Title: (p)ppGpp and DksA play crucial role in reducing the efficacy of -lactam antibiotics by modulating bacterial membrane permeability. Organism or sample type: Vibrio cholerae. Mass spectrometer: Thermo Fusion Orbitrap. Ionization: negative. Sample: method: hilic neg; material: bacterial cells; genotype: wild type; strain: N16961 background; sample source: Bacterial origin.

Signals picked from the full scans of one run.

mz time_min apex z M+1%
280.948 5.70 2.0e4 - -
343.948 5.70 1.7e4 - -
316.992 5.70 1.6e4 - -
366.948 5.70 1.4e4 - -
354.948 5.70 1.3e4 - -
404.904 5.70 1.3e4 - -
404.768 5.70 1.2e4 - -
166.996 5.70 1.2e4 - -
304.992 5.70 1.1e4 - -
390.791 5.70 1.0e4 - -
480.698 5.70 8.2e3 - -
354.880 5.70 8.0e3 - -
220.944 5.70 6.9e3 - -
408.762 5.70 6.8e3 - -
242.926 5.70 6.8e3 - -
392.768 5.70 6.4e3 - -
388.794 5.70 6.1e3 - -
300.965 5.70 5.6e3 - -
227.937 5.73 3.4e4 - -
330.836 5.73 2.6e4 - -
218.947 5.73 2.2e4 - -
268.947 5.73 1.8e4 - -
240.929 5.73 1.6e4 - -
215.937 5.73 1.4e4 - -
328.992 5.73 1.3e4 - -
406.765 5.73 1.3e4 - -
314.862 5.73 9.9e3 - -
316.859 5.73 8.8e3 - -
296.919 5.73 6.1e3 - -
202.026 5.73 5.8e3 - -
378.923 5.73 5.2e3 - -
334.830 5.73 5.1e3 - -
195.811 5.76 3.8e4 - -
199.805 5.76 2.7e4 - -
211.997 5.76 9.8e3 - -
338.776 5.76 7.5e3 - -
220.996 5.76 6.6e3 - -
173.082 5.76 6.5e3 - -
135.031 5.76 6.3e3 - -
92.025 5.76 6.3e3 - -
362.820 5.76 6.2e3 - -
412.708 5.76 5.6e3 - -
194.956 5.76 5.5e3 - -
155.071 5.76 5.2e3 - -
156.030 5.79 3.2e4 - -
261.055 5.79 3.1e4 - -
191.067 5.79 2.9e4 - -
223.001 5.79 2.3e4 - -
296.934 5.79 1.2e4 - -
314.980 5.79 8.8e3 - -
264.843 5.79 7.1e3 - -
178.843 5.79 6.8e3 - -
470.609 5.79 6.3e3 - -
328.817 5.79 5.5e3 - -
183.103 5.79 5.3e3 - -
121.944 5.79 5.3e3 - -
178.841 5.79 5.0e3 - -
201.802 5.79 5.0e3 - -
159.066 5.79 4.8e3 - -
116.972 5.82 4.0e4 - -
134.943 5.82 2.7e4 - -
378.228 5.82 1.7e4 - -
174.992 5.82 1.5e4 - -
314.731 5.82 1.4e4 - -
118.969 5.82 1.1e4 - -
155.046 5.82 9.7e3 - -
238.801 5.82 8.8e3 - -
556.049 5.82 8.8e3 - -
310.935 5.82 7.9e3 - -
162.940 5.82 7.7e3 - -
322.744 5.82 7.3e3 - -
352.945 5.82 7.1e3 - -
420.721 5.82 6.5e3 - -
384.867 5.82 6.4e3 - -
110.025 5.82 5.7e3 - -
390.661 5.82 5.6e3 - -
90.028 5.82 5.5e3 - -
143.991 5.82 5.5e3 - -
272.874 5.82 5.3e3 - -
128.004 5.82 5.1e3 - -
155.002 5.85 4.6e4 - -
354.994 5.85 3.6e4 1 16
188.936 5.85 2.1e4 - -
346.162 5.85 1.2e4 - -
240.798 5.85 9.0e3 - -
199.134 5.85 8.4e3 - -
312.734 5.85 8.1e3 - -
336.778 5.85 7.9e3 - -
203.023 5.85 7.8e3 - -
368.836 5.85 7.7e3 - -
344.791 5.85 7.7e3 - -
132.067 5.85 7.6e3 - -
316.728 5.85 7.3e3 - -
360.823 5.85 7.1e3 - -
159.965 5.85 6.8e3 - -
170.046 5.85 6.6e3 - -
310.994 5.85 6.6e3 - -
298.757 5.85 6.4e3 - -
380.225 5.85 6.1e3 - -
192.088 5.85 5.7e3 - -
124.040 5.85 5.5e3 - -
494.654 5.85 5.3e3 - -
100.004 5.85 5.2e3 - -
472.607 5.85 5.1e3 - -
296.760 5.85 5.0e3 - -
304.773 5.85 4.8e3 - -
784.151 5.88 4.5e4 1 34
157.123 5.88 4.0e4 - -
98.967 5.88 3.6e4 - -
203.056 5.88 2.6e4 - -
390.953 5.88 1.5e4 - -
270.859 5.88 1.3e4 - -
590.080 5.88 1.2e4 - -
169.877 5.88 1.0e4 - -
134.926 5.88 9.3e3 - -
246.814 5.88 9.3e3 - -
320.747 5.88 9.0e3 - -
262.846 5.88 8.5e3 - -
286.890 5.88 8.0e3 - -
238.994 5.88 7.9e3 - -
294.903 5.88 7.9e3 - -
346.789 5.88 7.4e3 - -
280.888 5.88 6.9e3 - -
254.885 5.88 6.4e3 - -
159.992 5.88 6.1e3 - -
169.087 5.88 5.8e3 - -
404.058 5.91 1.4e4 - -
188.056 5.91 1.2e4 - -
145.062 5.91 6.4e3 - -
442.943 5.94 4.0e4 - -
159.077 5.94 3.4e4 - -
221.976 5.94 2.5e4 - -
205.083 5.94 2.1e4 - -
204.005 5.94 2.1e4 - -
241.961 5.94 2.1e4 - -
267.963 5.94 1.5e4 - -
355.979 5.94 1.1e4 - -
189.088 5.94 9.5e3 - -
379.956 5.94 9.2e3 - -
130.051 5.94 8.8e3 - -
425.569 5.94 8.7e3 - -
185.046 5.97 5.3e4 - -
781.030 5.97 4.5e4 - -
168.028 5.97 4.3e4 - -
156.030 5.97 4.2e4 - -
288.073 5.97 4.1e4 - -
245.971 5.97 3.9e4 - -
701.074 5.97 3.5e4 - -
318.023 5.97 3.4e4 - -
183.971 5.97 3.3e4 - -
228.049 5.97 3.1e4 - -
382.551 5.97 3.0e4 - -
500.090 5.97 2.6e4 - -
259.130 5.97 2.5e4 - -
244.014 5.97 2.3e4 - -
257.078 5.97 2.1e4 - -
261.987 5.97 2.0e4 - -
133.028 5.97 1.8e4 - -
218.067 5.97 1.6e4 - -
234.062 5.97 1.6e4 - -
195.051 5.97 1.3e4 - -
132.999 5.97 1.3e4 - -
332.147 5.97 1.0e4 - -
160.025 5.97 1.0e4 - -
201.981 5.97 9.0e3 - -
200.056 5.97 8.6e3 - -
112.040 5.97 8.0e3 - -
215.961 5.97 7.3e3 - -
302.136 5.97 6.9e3 - -
217.035 5.97 5.7e3 - -
339.046 5.99 4.6e4 2 37
146.067 5.99 4.6e4 - -
146.024 5.99 3.8e4 - -
316.152 5.99 3.4e4 - -
306.077 5.99 3.2e4 - -
791.084 5.99 3.2e4 - -
420.090 5.99 3.1e4 - -
354.000 5.99 2.9e4 - -
146.065 5.99 2.7e4 - -
181.986 5.99 2.7e4 - -
716.052 5.99 2.5e4 - -
146.517 5.99 2.5e4 - -
72.993 5.99 2.4e4 - -
134.865 5.99 2.3e4 - -
145.577 5.99 2.3e4 - -
269.067 5.99 1.7e4 - -
373.100 5.99 1.6e4 - -
123.902 5.99 1.5e4 - -
133.423 5.99 1.2e4 - -
132.607 5.99 1.2e4 - -
374.157 5.99 7.5e3 - -
243.062 5.99 7.5e3 - -
163.025 5.99 7.2e3 - -
227.961 5.99 6.9e3 - -
248.078 5.99 6.9e3 - -
145.972 5.99 6.3e3 - -
232.940 5.99 5.3e3 - -
383.052 5.99 5.0e3 - -
302.534 6.02 4.8e4 - -
644.031 6.02 4.1e4 - -
466.978 6.02 2.5e4 - -
360.141 6.02 1.9e4 - -
171.030 6.02 1.8e4 - -
380.095 6.02 1.6e4 - -
480.078 6.02 1.5e4 - -
274.057 6.02 1.3e4 - -
169.994 6.02 1.2e4 - -
133.032 6.02 1.2e4 - -
318.131 6.02 1.0e4 - -
468.033 6.02 9.9e3 - -
415.184 6.02 9.5e3 - -
569.021 6.02 9.4e3 - -
755.252 6.02 9.0e3 - -
303.036 6.02 8.7e3 - -
132.998 6.02 8.0e3 - -
125.900 6.02 7.8e3 - -
351.997 6.02 7.5e3 - -
359.157 6.02 5.3e3 - -
228.052 6.05 4.6e4 - -
290.088 6.05 4.3e4 - -
319.925 6.05 3.9e4 - -
444.023 6.05 3.8e4 - -
249.025 6.05 3.3e4 - -
646.258 6.05 2.6e4 - -
481.979 6.05 2.0e4 - -
306.930 6.05 1.7e4 - -
303.951 6.05 1.3e4 - -
298.070 6.05 1.3e4 - -
133.000 6.05 1.1e4 - -
325.033 6.05 1.1e4 - -
393.971 6.05 1.1e4 - -
187.025 6.05 1.0e4 - -
488.960 6.05 9.9e3 - -
628.057 6.05 8.6e3 - -
145.579 6.05 7.1e3 - -
125.024 6.05 5.6e3 - -
493.109 6.08 4.3e4 1 16
344.040 6.08 3.1e4 - -
455.098 6.08 2.3e4 - -
603.004 6.08 1.9e4 - -
574.060 6.08 1.8e4 - -
504.934 6.08 1.8e4 - -
146.026 6.08 1.7e4 - -
132.995 6.08 1.7e4 - -
508.038 6.08 1.7e4 - -
265.995 6.08 1.6e4 - -
142.051 6.08 1.5e4 - -
470.082 6.08 1.1e4 - -
345.071 6.08 9.6e3 - -
255.110 6.08 9.0e3 - -
340.042 6.08 8.9e3 - -
139.040 6.08 8.8e3 - -
453.211 6.08 8.2e3 - -
189.040 6.08 6.9e3 - -
288.120 6.08 6.7e3 - -
146.068 6.11 4.2e4 - -
687.107 6.11 3.5e4 - -
205.035 6.11 3.5e4 - -
260.089 6.11 2.8e4 - -
620.054 6.11 2.7e4 - -
266.005 6.11 2.6e4 - -
414.021 6.11 2.5e4 - -
376.065 6.11 2.4e4 - -
230.015 6.11 2.2e4 - -
211.001 6.11 2.1e4 - -
274.105 6.11 2.0e4 - -
156.067 6.11 1.9e4 - -
588.075 6.11 1.9e4 - -
215.104 6.11 1.4e4 - -
134.866 6.11 1.3e4 - -
241.094 6.11 1.3e4 - -
406.543 6.11 1.2e4 - -
459.684 6.11 1.1e4 - -
226.996 6.11 1.0e4 - -
656.037 6.11 7.9e3 - -
509.662 6.11 7.6e3 - -
230.067 6.11 7.3e3 - -
118.998 6.11 6.8e3 - -
184.986 6.14 5.2e4 - -
316.044 6.14 4.7e4 - -
88.988 6.14 3.1e4 - -
166.975 6.14 2.0e4 - -
271.094 6.14 1.7e4 - -
327.060 6.14 1.2e4 - -
216.028 6.14 1.1e4 - -
194.937 6.14 1.0e4 - -
398.546 6.14 1.0e4 - -
326.980 6.14 1.0e4 - -
478.114 6.14 9.6e3 - -
221.030 6.14 8.4e3 - -
614.642 6.17 4.2e4 2 47
513.123 6.17 3.8e4 - -
511.107 6.17 3.8e4 - -
303.012 6.17 3.5e4 - -
291.036 6.17 3.5e4 - -
516.054 6.17 3.2e4 - -
193.024 6.17 3.2e4 - -
347.053 6.17 3.1e4 - -
356.991 6.17 2.7e4 - -
475.131 6.17 2.4e4 - -
493.027 6.17 2.3e4 - -
196.976 6.17 1.5e4 - -
270.932 6.17 1.4e4 - -
576.075 6.17 1.4e4 - -
389.131 6.17 1.2e4 - -
571.128 6.17 1.2e4 - -
268.916 6.17 1.1e4 - -
304.115 6.17 9.9e3 - -
245.033 6.17 8.3e3 - -
553.047 6.17 8.0e3 - -
731.075 6.17 5.9e3 - -
482.102 6.20 5.2e4 - -
305.028 6.20 5.1e4 - -
257.007 6.20 3.8e4 - -
495.042 6.20 3.7e4 - -
318.512 6.20 3.6e4 - -
326.989 6.20 3.3e4 - -
606.086 6.20 2.9e4 - -
401.026 6.20 2.7e4 - -
429.021 6.20 2.5e4 - -
419.989 6.20 2.4e4 - -
402.995 6.20 2.3e4 - -
442.053 6.20 2.0e4 - -
399.010 6.20 1.9e4 - -
329.031 6.20 1.9e4 - -
481.989 6.20 1.8e4 - -
375.116 6.20 1.8e4 - -
588.656 6.20 1.7e4 - -
644.042 6.20 1.6e4 - -
556.026 6.20 1.2e4 - -
583.059 6.20 1.2e4 - -
619.827 6.20 1.2e4 - -
693.119 6.20 1.1e4 - -
428.059 6.20 1.0e4 - -
363.034 6.20 1.0e4 - -
313.045 6.20 8.3e3 - -
136.964 6.20 8.3e3 - -
362.121 6.20 8.0e3 - -
564.064 6.20 5.9e3 - -
213.150 6.20 4.9e3 - -
231.099 6.23 4.9e4 - -
230.530 6.23 3.6e4 - -
243.099 6.23 2.7e4 - -
213.088 6.23 2.3e4 - -
462.067 6.23 1.9e4 - -
360.985 6.23 1.9e4 - -
273.121 6.23 1.8e4 - -
244.939 6.23 1.6e4 - -
468.992 6.23 1.4e4 - -
347.040 6.23 1.2e4 - -
421.986 6.23 1.0e4 - -
364.945 6.23 9.4e3 - -
458.962 6.23 6.6e3 - -
542.010 6.23 6.6e3 - -
171.077 6.23 6.4e3 - -
396.961 6.23 6.2e3 - -
122.033 6.23 6.1e3 - -
304.924 6.23 4.9e3 - -
332.955 6.26 4.5e4 - -
306.050 6.26 2.6e4 - -
283.070 6.26 2.3e4 - -
320.110 6.26 2.0e4 - -
164.039 6.26 2.0e4 - -
334.953 6.26 1.7e4 - -
489.042 6.26 1.6e4 - -
306.939 6.26 1.5e4 - -
220.971 6.26 1.3e4 - -
215.115 6.26 1.3e4 - -
401.016 6.26 1.1e4 - -
203.067 6.26 9.9e3 - -
358.055 6.26 9.8e3 - -
402.011 6.26 8.0e3 - -
96.009 6.26 7.5e3 - -
279.233 6.26 7.0e3 - -
742.019 6.26 6.4e3 - -
526.998 6.26 6.3e3 - -
306.961 6.26 4.9e3 - -
201.088 6.29 4.5e4 - -
557.008 6.29 2.2e4 - -
341.026 6.29 1.9e4 - -
468.888 6.29 1.8e4 - -
127.051 6.29 1.7e4 - -
404.105 6.29 1.6e4 - -
361.067 6.29 1.3e4 - -
243.039 6.29 1.3e4 - -
430.932 6.29 1.1e4 - -
342.984 6.29 1.1e4 - -
343.091 6.29 1.1e4 - -
404.916 6.29 9.9e3 - -
398.026 6.29 9.6e3 - -
371.092 6.29 9.3e3 - -
199.001 6.29 9.3e3 - -
470.885 6.29 8.4e3 - -
452.914 6.29 7.1e3 - -
236.971 6.29 5.7e3 - -
273.002 6.29 5.7e3 - -
268.984 6.32 4.0e4 - -
289.033 6.32 4.0e4 - -
601.139 6.32 3.4e4 - -
530.888 6.32 2.5e4 - -
